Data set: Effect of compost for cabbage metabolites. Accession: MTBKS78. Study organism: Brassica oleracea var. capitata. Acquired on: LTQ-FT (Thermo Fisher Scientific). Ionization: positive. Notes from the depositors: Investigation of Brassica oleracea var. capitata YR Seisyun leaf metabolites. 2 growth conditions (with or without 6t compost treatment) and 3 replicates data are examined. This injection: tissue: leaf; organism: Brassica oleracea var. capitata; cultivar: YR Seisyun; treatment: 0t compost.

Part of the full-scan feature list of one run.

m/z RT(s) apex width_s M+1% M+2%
189.018 2147 1.3e4 38 - -
1141.657 2147 1.2e4 74 - -
607.396 2147 8.8e3 34 - -
561.818 2147 8.5e3 25 - -
664.490 2149 1.3e4 75 - -
188.021 2149 1.1e4 19 - -
315.093 2151 2.0e4 29 - -
249.206 2151 1.5e4 8 - -
843.454 2155 1.2e4 25 - -
379.044 2157 1.1e4 17 - -
308.000 2159 1.8e4 17 - -
694.369 2159 1.1e4 8 - -
249.206 2161 3.5e4 8 - -
1132.738 2161 2.5e4 48 - -
188.019 2161 1.8e4 39 - -
677.362 2161 1.4e4 12 - -
223.513 2161 7.1e3 21 - -
541.615 2163 1.3e4 31 - -
469.363 2163 5.7e3 29 - -
640.286 2165 1.0e4 25 - -
1101.735 2168 1.2e4 33 - -
1118.764 2168 1.0e4 23 - -
188.021 2168 9.0e3 31 - -
376.021 2168 7.4e3 52 - -
189.016 2170 1.2e4 39 - -
223.521 2170 1.1e4 13 - -
610.211 2170 1.1e4 79 - -
469.339 2170 1.0e4 48 - -
308.000 2174 1.8e4 15 - -
117.590 2174 9.4e3 38 - -
304.646 2174 8.9e3 28 - -
249.206 2176 3.0e4 17 - -
382.029 2178 2.3e4 58 - -
189.015 2178 1.4e4 23 - -
117.591 2178 8.1e3 24 - -
309.997 2180 1.9e4 120 - -
267.235 2182 2.1e4 10 - -
819.415 2182 1.0e4 11 - -
315.093 2184 1.9e4 27 - -
833.474 2184 1.2e4 18 - -
236.185 2184 1.2e4 13 - -
850.544 2186 2.6e4 67 76 -
621.353 2186 2.4e4 10 - -
1126.688 2186 1.3e4 7 - -
1104.705 2186 8.5e3 44 - -
764.208 2188 3.4e4 11 45 -
790.380 2188 2.8e4 7 - -
505.262 2188 2.3e4 10 - -
418.222 2188 2.0e4 10 - -
404.196 2188 2.0e4 11 44 -
387.170 2188 1.8e4 9 - -
280.248 2188 1.6e4 14 - -
249.202 2188 1.2e4 16 - -
1101.766 2188 1.0e4 9 - -
266.237 2188 8.1e3 19 - -
379.048 2188 5.3e3 16 - -
762.211 2190 3.9e4 12 - -
995.452 2190 3.6e4 14 59 -
266.228 2190 3.3e4 18 - -
610.296 2190 1.6e4 15 - -
189.018 2191 1.0e4 19 - -
308.000 2193 2.5e4 80 - -
271.188 2193 1.7e4 16 - -
541.281 2195 2.8e4 58 - -
294.111 2195 2.3e4 15 - -
188.019 2195 2.1e4 33 - -
1123.718 2196 1.5e4 83 - -
540.927 2196 1.1e4 14 - -
476.277 2198 3.4e4 8 - -
726.324 2198 2.3e4 12 - -
377.032 2198 2.2e4 20 - -
252.583 2200 3.7e4 10 - -
117.590 2200 1.4e4 50 - -
223.516 2201 2.8e4 27 - -
493.116 2201 2.7e4 22 - -
127.045 2201 2.1e4 12 - -
861.311 2201 1.3e4 13 - -
188.021 2201 1.2e4 24 - -
495.113 2203 3.6e4 12 - -
1495.796 2203 3.1e4 22 - -
379.033 2203 2.3e4 48 - -
810.938 2203 1.7e4 44 - -
727.328 2206 1.7e4 8 - -
541.281 2208 3.0e4 39 - -
315.092 2211 1.5e4 7 - -
1124.603 2211 1.4e4 44 - -
189.017 2211 1.2e4 16 - -
249.206 2215 2.0e4 12 - -
189.019 2217 1.1e4 9 - -
611.263 2217 7.1e3 10 - -
609.234 2218 8.5e3 34 - -
304.645 2218 7.6e3 9 - -
315.092 2220 1.8e4 9 - -
551.351 2222 3.7e4 84 - -
540.956 2222 6.4e3 17 - -
551.329 2222 6.0e3 15 - -
249.201 2222 5.2e3 7 - -
235.199 2222 5.2e3 17 - -
381.035 2224 3.0e4 14 - -
810.453 2224 9.4e3 49 - -
470.356 2226 3.0e4 40 - -
188.016 2226 1.9e4 66 - -
612.288 2226 9.4e3 21 - -
540.603 2226 9.1e3 19 - -
818.412 2228 2.4e4 21 - -
641.270 2228 1.6e4 101 - -
224.185 2228 1.4e4 41 - -
198.185 2228 1.3e4 19 - -
610.296 2228 1.1e4 12 - -
223.523 2228 1.1e4 14 - -
382.029 2230 2.5e4 12 - -
812.422 2230 1.1e4 16 - -
117.589 2230 1.1e4 84 - -
1101.766 2232 9.4e3 48 - -
378.017 2232 7.9e3 27 - -
405.209 2232 7.7e3 12 - -
266.235 2232 6.3e3 12 - -
117.591 2234 8.6e3 12 - -
315.093 2236 1.8e4 58 - -
327.271 2236 1.1e4 38 - -
405.447 2236 1.0e4 53 - -
188.021 2238 1.0e4 21 - -
611.264 2238 7.1e3 16 - -
117.589 2242 1.5e4 38 - -
1104.704 2242 1.1e4 23 - -
834.407 2242 8.5e3 61 - -
189.019 2242 8.0e3 15 - -
1124.609 2244 1.2e4 12 - -
1146.754 2244 8.9e3 17 - -
664.490 2245 1.2e4 108 - -
381.035 2247 3.9e4 17 - -
843.453 2247 1.1e4 40 - -
382.029 2249 2.5e4 15 - -
609.236 2249 8.6e3 46 - -
612.289 2251 1.2e4 13 - -
541.274 2251 8.2e3 50 - -
810.955 2251 6.7e3 34 - -
223.521 2255 9.8e3 15 - -
383.367 2257 1.2e4 36 - -
611.262 2257 6.1e3 11 - -
188.019 2259 1.9e4 44 - -
189.015 2259 1.9e4 50 - -
304.634 2259 1.8e4 303 - -
143.118 2259 9.1e3 25 - -
640.286 2259 9.0e3 40 - -
304.646 2259 8.6e3 9 - -
834.477 2259 7.7e3 30 - -
309.992 2259 5.1e3 17 - -
309.997 2260 2.0e4 47 - -
249.206 2260 1.9e4 17 - -
117.590 2260 1.2e4 29 - -
727.329 2260 8.7e3 51 - -
811.401 2262 2.2e4 21 50 -
810.955 2264 8.8e3 65 - -
223.517 2264 8.0e3 19 - -
599.409 2266 2.9e4 13 41 -
545.943 2266 1.2e4 84 - -
1123.749 2266 9.6e3 95 - -
117.591 2266 6.3e3 13 - -
470.357 2268 3.8e4 209 - -
308.000 2268 2.0e4 28 - -
818.914 2268 2.0e4 19 - -
382.029 2270 2.6e4 14 - -
612.289 2270 1.1e4 41 - -
378.017 2270 7.9e3 63 - -
810.346 2270 5.3e3 20 - -
810.938 2272 1.4e4 69 56 -
249.206 2274 1.7e4 14 - -
1102.619 2274 1.1e4 18 - -
188.016 2276 2.4e4 49 - -
223.522 2276 1.3e4 16 - -
254.089 2276 1.2e4 82 - -
612.208 2278 1.7e4 73 - -
345.282 2278 8.6e3 10 - -
381.035 2282 3.9e4 22 - -
834.504 2282 1.2e4 50 - -
1118.763 2282 1.1e4 66 - -
379.045 2282 1.1e4 47 - -
381.027 2282 7.9e3 28 - -
469.339 2284 1.0e4 88 - -
376.022 2284 7.7e3 39 - -
609.302 2286 3.1e4 956 - -
679.390 2286 1.2e4 8 - -
541.281 2288 3.9e4 48 - -
381.035 2288 3.8e4 15 - -
315.093 2288 1.3e4 10 - -
1125.724 2288 5.1e3 15 - -
382.029 2290 2.8e4 29 - -
616.407 2290 1.5e4 19 - -
224.185 2290 1.3e4 29 - -
1142.660 2290 1.1e4 12 - -
308.000 2292 2.1e4 21 - -
540.622 2292 7.4e3 31 - -
327.271 2294 8.6e3 25 - -
249.206 2296 1.9e4 21 - -
812.419 2296 1.3e4 27 - -
608.267 2296 1.2e4 31 - -
480.156 2296 1.1e4 45 - -
376.287 2296 6.3e3 21 - -
540.604 2301 1.8e4 33 - -
309.997 2301 1.7e4 23 - -
1495.780 2301 1.4e4 33 - -
377.048 2301 1.1e4 21 - -
1120.664 2301 8.1e3 15 - -
833.542 2301 7.3e3 25 - -
381.035 2303 3.1e4 10 - -
188.019 2303 2.2e4 51 - -
189.015 2303 1.2e4 27 - -
540.955 2305 9.9e3 10 - -
541.615 2307 1.1e4 31 - -
142.097 2307 9.6e3 31 - -
1121.731 2309 1.5e4 84 - -
561.842 2309 8.7e3 33 - -
188.017 2311 2.1e4 29 - -
188.019 2311 2.1e4 19 - -
1124.722 2311 1.0e4 59 - -
1101.766 2311 9.8e3 25 - -
559.342 2311 9.0e3 23 - -
315.093 2313 1.2e4 27 - -
843.453 2313 9.3e3 13 - -
304.644 2313 7.7e3 25 - -
382.029 2315 2.2e4 17 - -
1146.754 2315 1.1e4 23 - -
391.284 2315 9.3e3 46 - -
266.228 2315 5.7e3 13 - -
610.306 2317 9.5e3 62 - -
198.185 2317 7.9e3 13 - -
308.000 2319 2.0e4 33 - -
780.555 2319 1.1e4 58 - -
249.206 2321 2.0e4 17 - -
1124.753 2321 7.3e3 31 - -
381.035 2324 3.2e4 17 - -
377.048 2324 8.5e3 23 - -
190.014 2324 6.7e3 15 - -
376.022 2324 6.0e3 13 - -
610.296 2326 1.7e4 17 - -
117.589 2326 1.3e4 46 - -
694.452 2326 7.2e3 17 - -
382.029 2328 2.4e4 15 - -
309.997 2328 1.6e4 11 - -
850.497 2328 1.0e4 99 - -
381.035 2332 3.2e4 8 - -
478.292 2334 3.7e4 10 - -
223.522 2334 1.3e4 29 - -
345.282 2334 9.3e3 50 - -
811.876 2334 5.9e3 27 - -
249.206 2336 1.7e4 13 - -
540.928 2336 1.2e4 17 - -
1123.748 2336 7.5e3 27 - -
376.287 2338 9.3e3 91 - -
266.232 2340 3.6e4 36 20 -
641.270 2340 1.7e4 128 - -
189.015 2340 1.5e4 46 - -
608.266 2340 9.9e3 40 - -
611.263 2340 9.8e3 31 - -
1101.764 2340 9.1e3 25 - -
540.622 2340 8.0e3 27 88 -
188.019 2342 2.0e4 33 - -
309.997 2342 1.7e4 31 - -
343.266 2342 1.2e4 54 - -
573.487 2342 1.1e4 50 - -
610.211 2342 9.7e3 73 - -
382.019 2342 4.6e3 29 - -
382.029 2345 2.8e4 21 - -
541.613 2345 1.1e4 19 - -
727.328 2345 9.5e3 128 - -
315.093 2347 1.5e4 31 - -
389.111 2347 1.5e4 63 - -
834.477 2347 1.2e4 33 - -
610.305 2347 1.1e4 40 - -
780.554 2347 9.4e3 23 - -
341.250 2347 8.4e3 15 - -
249.206 2349 1.6e4 15 - -
726.377 2349 1.1e4 63 - -
117.589 2351 1.1e4 36 - -
469.347 2351 7.9e3 21 - -
850.525 2351 7.5e3 19 - -
189.018 2353 1.4e4 67 - -
304.645 2353 8.0e3 46 - -
117.590 2353 7.8e3 21 - -
308.000 2355 2.2e4 17 - -
315.092 2355 1.3e4 17 - -
359.260 2355 7.4e3 8 - -
188.021 2357 1.8e4 27 - -
612.289 2357 1.3e4 21 - -
376.021 2357 9.3e3 57 - -
810.956 2357 8.7e3 36 - -
189.015 2359 1.5e4 13 - -
657.265 2359 7.9e3 21 - -
818.397 2359 7.5e3 19 - -
493.117 2361 1.4e4 103 - -
932.521 2361 1.1e4 10 - -
1146.753 2363 8.9e3 25 - -
1102.767 2363 4.7e3 17 - -
559.363 2365 1.2e4 29 - -
540.603 2365 1.1e4 36 - -
341.250 2365 1.0e4 71 - -
378.017 2365 9.1e3 19 - -
189.019 2365 8.8e3 33 - -
188.016 2368 2.2e4 70 - -
726.390 2368 7.1e3 19 - -
478.292 2370 4.0e4 10 - -
551.853 2370 2.3e4 73 - -
308.000 2370 2.2e4 21 - -
1102.818 2370 1.2e4 10 - -
198.185 2370 7.8e3 8 - -
379.044 2370 7.6e3 25 - -
833.540 2370 7.5e3 25 - -
381.035 2372 3.9e4 46 21 -
309.997 2372 1.9e4 65 - -
811.901 2372 1.5e4 15 - -
377.047 2372 1.1e4 36 - -
338.341 2374 1.5e4 23 - -
117.589 2374 1.4e4 40 - -
608.267 2374 8.6e3 15 - -
611.263 2374 7.6e3 10 - -
545.944 2376 1.2e4 31 - -
382.029 2378 2.4e4 31 - -
726.345 2378 1.5e4 29 - -
189.018 2378 1.4e4 56 - -
405.196 2378 1.4e4 77 - -
610.296 2380 1.5e4 16 - -
223.523 2380 9.2e3 21 - -
198.185 2380 8.9e3 33 - -
188.021 2382 1.3e4 31 - -
345.282 2382 9.5e3 37 - -
811.440 2382 6.9e3 26 - -
469.339 2384 9.4e3 100 - -
561.818 2384 7.5e3 21 - -
381.041 2384 6.8e3 12 - -
449.266 2386 1.4e4 18 - -
235.185 2386 8.9e3 29 - -
537.148 2386 8.0e3 12 - -
810.954 2386 6.3e3 20 - -
253.086 2388 3.1e4 14 - -
851.548 2388 2.7e4 89 - -
541.615 2388 1.2e4 33 - -
1102.621 2388 1.0e4 16 - -
359.260 2388 8.8e3 20 - -
469.347 2388 7.4e3 22 - -
266.232 2390 3.8e4 43 - -
304.641 2390 2.3e4 377 - -
463.130 2390 1.4e4 41 - -
189.019 2390 1.2e4 44 - -
609.235 2390 1.1e4 31 - -
304.646 2390 8.6e3 43 - -
541.281 2392 3.4e4 91 - -
308.000 2392 2.2e4 14 - -
383.367 2392 1.8e4 50 - -
811.903 2392 1.4e4 51 - -
551.330 2392 1.1e4 31 - -
224.185 2394 1.1e4 117 - -
143.118 2394 9.6e3 10 - -
405.209 2394 9.0e3 63 - -
835.524 2396 1.8e4 63 - -
1495.785 2396 1.7e4 77 - -
810.453 2396 9.7e3 133 - -
779.503 2396 8.5e3 18 - -
304.646 2396 7.7e3 16 - -
117.589 2398 1.3e4 78 - -
253.086 2400 3.2e4 34 - -
338.341 2400 2.8e4 14 - -
117.590 2400 9.7e3 41 - -
378.018 2400 8.8e3 95 - -
540.621 2400 7.0e3 41 - -
405.201 2400 6.5e3 33 - -
117.591 2400 6.0e3 18 - -
188.019 2402 2.2e4 54 - -
249.206 2402 1.8e4 31 - -
315.093 2402 1.5e4 51 - -
1119.768 2402 6.2e3 12 - -
1102.770 2402 5.4e3 21 - -
343.266 2405 1.2e4 60 - -
609.237 2405 1.0e4 77 - -
551.351 2407 4.0e4 100 - -
540.956 2407 9.1e3 16 - -
559.364 2407 8.5e3 14 - -
811.878 2407 5.9e3 16 - -
308.000 2409 2.2e4 20 - -
540.593 2409 1.8e4 43 - -
1101.765 2409 1.0e4 60 - -
239.212 2409 8.0e3 19 - -
811.376 2411 1.8e4 224 - -
890.548 2411 1.5e4 12 - -
378.048 2411 6.3e3 27 - -
327.271 2413 1.6e4 39 - -
561.841 2413 1.2e4 48 - -
389.111 2415 1.4e4 31 - -
266.227 2417 1.0e4 33 - -
189.019 2417 9.2e3 30 - -
1119.765 2417 9.2e3 21 - -
379.045 2417 8.8e3 31 - -
812.420 2419 1.5e4 31 - -
608.267 2419 9.7e3 35 - -
304.646 2419 8.0e3 20 - -
381.035 2421 3.7e4 35 - -
249.206 2421 1.9e4 11 - -
1104.706 2421 1.5e4 24 - -
612.289 2423 1.4e4 14 - -
559.340 2423 7.9e3 14 - -
